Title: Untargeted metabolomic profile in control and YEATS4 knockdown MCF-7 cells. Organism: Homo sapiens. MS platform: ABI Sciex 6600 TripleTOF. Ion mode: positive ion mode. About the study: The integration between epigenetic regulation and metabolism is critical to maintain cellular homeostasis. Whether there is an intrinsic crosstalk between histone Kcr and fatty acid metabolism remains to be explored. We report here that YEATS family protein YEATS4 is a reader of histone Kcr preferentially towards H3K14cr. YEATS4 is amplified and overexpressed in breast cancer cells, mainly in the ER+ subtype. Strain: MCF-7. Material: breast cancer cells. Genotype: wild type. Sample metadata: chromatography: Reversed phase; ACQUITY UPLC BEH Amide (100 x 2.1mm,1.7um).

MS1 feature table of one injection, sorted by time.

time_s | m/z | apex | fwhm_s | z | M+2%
261 | 240.128 | 1.5e4 | 4 | - | -
262 | 188.011 | 2.8e4 | 5 | 1 | 7
262 | 319.111 | 2.5e4 | 5 | 1 | -
262 | 150.063 | 1.3e5 | 5 | 1 | 7
262 | 133.036 | 1.2e5 | 5 | 1 | 4
262 | 248.035 | 3.2e4 | 5 | - | -
262 | 337.069 | 3.1e4 | 3 | - | -
266 | 124.028 | 1.4e4 | 32 | 1 | -
266 | 256.975 | 4.8e4 | 12 | 1 | -
266 | 140.006 | 2.7e4 | 19 | - | -
267 | 98.978 | 1.2e5 | 18 | - | -
269 | 71.954 | 1.5e4 | 19 | - | -
269 | 198.095 | 6.4e4 | 4 | 1 | -
275 | 163.974 | 4.1e4 | 5 | - | -
276 | 126.026 | 1.2e6 | 4 | 1 | 3
276 | 501.087 | 1.1e5 | 3 | 1 | 15
276 | 251.047 | 9.2e4 | 4 | - | -
276 | 626.108 | 8.0e4 | 3 | 1 | 22
276 | 108.015 | 5.8e4 | 4 | - | -
276 | 414.015 | 5.7e4 | 4 | 1 | 13
276 | 288.994 | 5.0e4 | 4 | 1 | 9
276 | 395.040 | 4.0e4 | 4 | 1 | -
276 | 773.112 | 2.5e4 | 4 | 1 | 29
276 | 376.066 | 2.5e4 | 4 | 1 | -
276 | 751.129 | 2.5e4 | 2 | - | -
276 | 876.149 | 1.8e4 | 2 | - | -
276 | 523.068 | 1.5e4 | 4 | 1 | -
278 | 345.056 | 1.4e4 | 3 | - | -
278 | 182.089 | 5.5e5 | 3 | 1 | -
278 | 305.137 | 4.5e5 | 3 | 1 | 1
278 | 165.061 | 4.4e5 | 3 | - | -
278 | 136.081 | 4.4e5 | 3 | 1 | -
278 | 123.048 | 1.5e5 | 3 | - | -
278 | 119.053 | 8.8e4 | 3 | - | -
278 | 147.049 | 7.4e4 | 3 | - | -
278 | 91.057 | 3.5e4 | 3 | 1 | -
278 | 280.060 | 1.9e4 | 3 | 1 | 4
278 | 95.052 | 1.8e4 | 3 | 1 | -
278 | 401.118 | 1.4e4 | 2 | - | -
279 | 113.003 | 4.4e4 | 4 | - | -
